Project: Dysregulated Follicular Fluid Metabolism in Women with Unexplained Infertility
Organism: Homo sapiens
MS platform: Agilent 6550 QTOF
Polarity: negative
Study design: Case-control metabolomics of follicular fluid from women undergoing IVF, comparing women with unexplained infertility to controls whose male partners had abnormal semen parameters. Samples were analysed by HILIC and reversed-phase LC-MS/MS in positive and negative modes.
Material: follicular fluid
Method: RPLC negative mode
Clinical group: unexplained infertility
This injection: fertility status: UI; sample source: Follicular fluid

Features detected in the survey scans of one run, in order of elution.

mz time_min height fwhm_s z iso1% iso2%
799.0225 12.97 3.3e3 305 - - -
845.0203 12.97 3.2e3 294 - - -
855.0255 12.97 3.1e3 304 - - -
881.0267 12.97 2.9e3 301 - - -
979.0322 12.97 2.8e3 294 - - -
510.8835 12.97 1.9e3 136 - - -
166.9933 13.05 3.6e3 269 - - -
256.9850 13.05 3.4e3 28 - - -
915.0293 13.05 3.0e3 294 - - -
989.0296 13.05 2.5e3 286 - - -
755.0184 13.12 3.9e3 301 - - -
279.0054 13.12 3.9e3 64 - - -
811.0224 13.12 3.7e3 301 - - -
963.5613 13.12 3.5e3 74 - - -
859.0260 13.12 3.2e3 309 - - -
903.0279 13.12 3.0e3 299 - - -
863.0251 13.20 3.0e3 313 - - -
879.0279 13.20 3.0e3 301 - - -
997.0325 13.20 2.6e3 309 - - -
578.8053 13.20 2.3e3 272 - - -
739.0175 13.26 3.9e3 301 - - -
889.0252 13.26 3.2e3 298 - - -
508.3405 13.26 1.8e3 21 - - -
245.0011 13.34 4.0e3 75 - - -
723.0185 13.34 3.9e3 305 - - -
781.0186 13.34 3.6e3 294 - - -
963.0310 13.34 2.7e3 309 - - -
144.9912 13.34 1.9e3 39 - - -
797.0227 13.38 3.8e3 298 - - -
791.0223 13.38 3.7e3 289 - - -
887.0266 13.38 3.1e3 292 - - -
947.0303 13.38 2.8e3 294 - - -
965.0310 13.38 2.7e3 294 - - -
973.0327 13.38 2.6e3 292 - - -
169.0092 13.38 2.2e3 268 - - -
210.9986 13.40 3.9e3 289 - - -
871.0265 13.40 3.2e3 301 - - -
983.0318 13.40 2.6e3 294 - - -
969.0313 13.40 2.6e3 304 - - -
703.0168 13.47 4.1e3 309 - - -
705.0165 13.47 4.0e3 305 - - -
801.0226 13.47 3.8e3 305 - - -
753.0197 13.52 3.6e3 299 - - -
759.0208 13.54 3.6e3 301 - - -
857.0249 13.54 3.2e3 294 - - -
742.5387 13.54 1.9e3 156 - - -
787.0210 13.56 3.7e3 305 - - -
128.9960 13.56 3.7e3 296 - - -
803.0234 13.56 3.4e3 305 - - -
823.6316 13.56 2.9e3 42 - - -
961.0318 13.56 2.6e3 304 - - -
191.0151 13.56 2.0e3 196 - - -
198.9964 13.57 3.9e3 299 - - -
176.9972 13.57 3.0e3 277 - - -
757.0197 13.62 3.9e3 298 - - -
897.0291 13.62 3.1e3 302 - - -
188.9981 13.62 2.6e3 236 - - -
852.4936 13.62 2.1e3 239 - - -
185.0019 13.62 1.8e3 54 - - -
238.9947 13.69 3.2e3 20 - - -
975.0326 13.69 2.5e3 262 - - -
212.9977 13.74 3.4e3 275 - - -
206.9979 13.74 2.7e3 29 - - -
967.0318 13.74 2.6e3 301 - - -
182.9886 13.76 4.1e3 266 - - -
152.9967 13.76 3.9e3 256 - - -
238.9980 13.76 3.0e3 105 - - -
381.2331 13.76 1.5e3 19 - - -
743.0185 13.80 4.1e3 301 - - -
911.0293 13.80 3.0e3 294 - - -
935.0299 13.80 2.8e3 294 - - -
927.0296 13.80 2.8e3 305 - - -
949.0309 13.80 2.6e3 301 - - -
245.0007 13.87 4.1e3 26 - - -
765.0217 13.87 3.8e3 304 - - -
574.4977 13.87 3.5e3 253 - - -
867.0269 13.87 3.1e3 302 - - -
875.0260 13.87 3.0e3 298 - - -
717.0175 13.92 3.8e3 301 - - -
937.0292 13.92 3.0e3 301 - - -
878.5157 13.92 2.0e3 198 - - -
167.0190 13.92 1.8e3 212 - - -
256.9856 14.00 3.9e3 69 - - -
257.0031 14.00 3.7e3 69 - - -
909.0281 14.00 2.9e3 316 - - -
995.0306 14.00 2.4e3 293 - - -
813.0218 14.06 3.4e3 301 - - -
206.9886 14.06 3.3e3 186 - - -
164.9968 14.06 2.8e3 299 - - -
207.0049 14.06 2.7e3 186 - - -
223.0200 14.06 2.3e3 108 - - -
190.9939 14.12 3.8e3 299 - - -
273.0139 14.12 3.0e3 50 - - -
971.0318 14.12 2.6e3 287 - - -
197.0019 14.16 3.4e3 275 - - -
843.0247 14.16 3.4e3 294 - - -
845.5677 14.16 1.9e3 132 - - -
546.8406 14.16 1.7e3 178 - - -
833.0244 14.24 3.4e3 304 - - -
991.0325 14.24 2.5e3 294 - - -
508.3409 14.24 1.4e3 46 - - -
829.0236 14.29 3.3e3 294 - - -
899.0284 14.29 2.9e3 299 - - -
245.0015 14.35 4.1e3 45 - - -
270.9993 14.35 3.6e3 70 - - -
957.0316 14.35 2.7e3 289 - - -
210.8418 14.35 1.7e3 143 - - -
842.5427 14.35 1.4e3 113 - - -
234.9985 14.41 3.6e3 234 - - -
939.0282 14.48 2.7e3 299 - - -
174.9992 14.48 2.6e3 257 - - -
629.5585 14.48 2.0e3 205 - - -
418.0738 14.48 1.5e3 134 - - -
685.0177 14.55 4.1e3 301 - - -
779.0213 14.55 3.9e3 294 - - -
677.0161 14.55 3.9e3 305 - - -
322.7394 14.55 2.3e3 152 - - -
901.0273 14.62 3.0e3 304 - - -
369.1290 14.62 1.5e3 106 - - -
713.0163 14.69 3.8e3 305 - - -
817.5350 14.69 2.1e3 232 - - -
848.6427 14.69 2.0e3 51 - - -
173.0026 14.69 1.9e3 153 - - -
202.9944 14.76 4.2e3 298 - - -
807.0222 14.76 3.6e3 309 - - -
835.0247 14.76 3.3e3 301 - - -
951.0298 14.76 2.8e3 294 - - -
256.9935 14.83 3.7e3 37 - - -
209.0024 14.83 2.9e3 283 - - -
138.9206 14.83 1.6e3 33 - - -
907.0285 14.91 3.0e3 305 - - -
827.0234 14.96 3.3e3 304 - - -
905.0276 14.96 2.8e3 309 - - -
373.0814 14.96 2.7e3 219 - - -
981.0337 14.96 2.4e3 294 - - -
157.9073 15.04 1.4e3 34 - - -
771.0206 15.10 3.5e3 301 - - -
260.7617 15.12 1.9e3 34 - - -
877.0267 15.18 2.9e3 304 - - -
141.8899 15.18 1.5e3 60 - - -
977.0317 15.25 2.4e3 301 - - -
291.0057 15.32 3.8e3 26 - - -
379.0817 15.32 2.3e3 256 - - -
183.0053 15.46 2.3e3 296 - - -
104.9955 15.46 1.7e3 118 - - -
266.8025 15.54 2.9e3 31 - - -
154.8698 15.61 4.0e3 136 - - -
152.8751 15.84 4.2e3 119 - - -
231.0031 15.84 4.1e3 86 - - -
256.9943 15.90 3.6e3 98 - - -
985.0324 15.90 2.6e3 304 - - -
223.0196 15.90 2.3e3 119 - - -
270.9989 16.12 3.8e3 52 - - -
731.0102 16.12 3.6e3 26 - - -
270.7972 16.12 3.1e3 189 - - -
165.0167 16.12 1.6e3 37 - - -
848.6342 16.19 1.5e3 13 - - -
917.0297 16.28 2.8e3 305 - - -
260.7850 16.33 3.3e3 196 - - -
893.0276 16.33 3.2e3 301 - - -
318.7415 16.33 1.5e3 17 - - -
264.7806 16.35 3.8e3 188 - - -
602.5288 16.35 3.4e3 249 - - -
266.7782 16.35 1.7e3 21 - - -
883.0266 16.36 3.0e3 304 - - -
150.8867 16.36 2.8e3 206 - - -
945.0285 16.36 2.6e3 282 - - -
987.0327 16.36 2.6e3 301 - - -
320.7417 16.36 2.4e3 170 - - -
238.9948 16.38 3.3e3 144 - - -
861.0258 16.38 3.3e3 294 - - -
234.9987 16.38 3.1e3 30 - - -
266.8003 16.38 2.9e3 107 - - -
641.0130 16.47 4.1e3 309 - - -
288.9991 16.47 4.1e3 302 - - -
729.0182 16.47 4.1e3 304 - - -
715.0188 16.47 4.1e3 292 - - -
208.9852 16.47 4.0e3 267 - - -
709.0181 16.47 3.9e3 294 - - -
815.0241 16.47 3.7e3 301 - - -
731.0160 16.47 3.7e3 37 - - -
749.0189 16.47 3.6e3 304 - - -
873.0267 16.47 3.1e3 304 - - -
168.9911 16.47 3.1e3 262 - - -
885.0282 16.47 3.1e3 301 - - -
921.0287 16.47 3.1e3 285 - - -
929.0291 16.47 2.8e3 301 - - -
941.0300 16.47 2.7e3 294 - - -
999.0335 16.47 2.3e3 307 - - -
110.9756 16.53 4.0e3 213 - - -
112.9852 16.53 2.4e3 303 - - -
158.9876 16.53 2.2e3 225 - - -
203.7986 16.65 3.3e3 30 - - -
135.8940 16.65 3.2e3 75 - - -
138.9206 16.65 2.2e3 73 - - -
204.8247 16.65 2.1e3 104 - - -
140.9178 16.65 2.0e3 41 - - -
178.8332 16.71 1.8e3 23 - - -
292.9847 16.75 3.1e3 16 - - -
848.6423 16.75 3.0e3 33 - - -
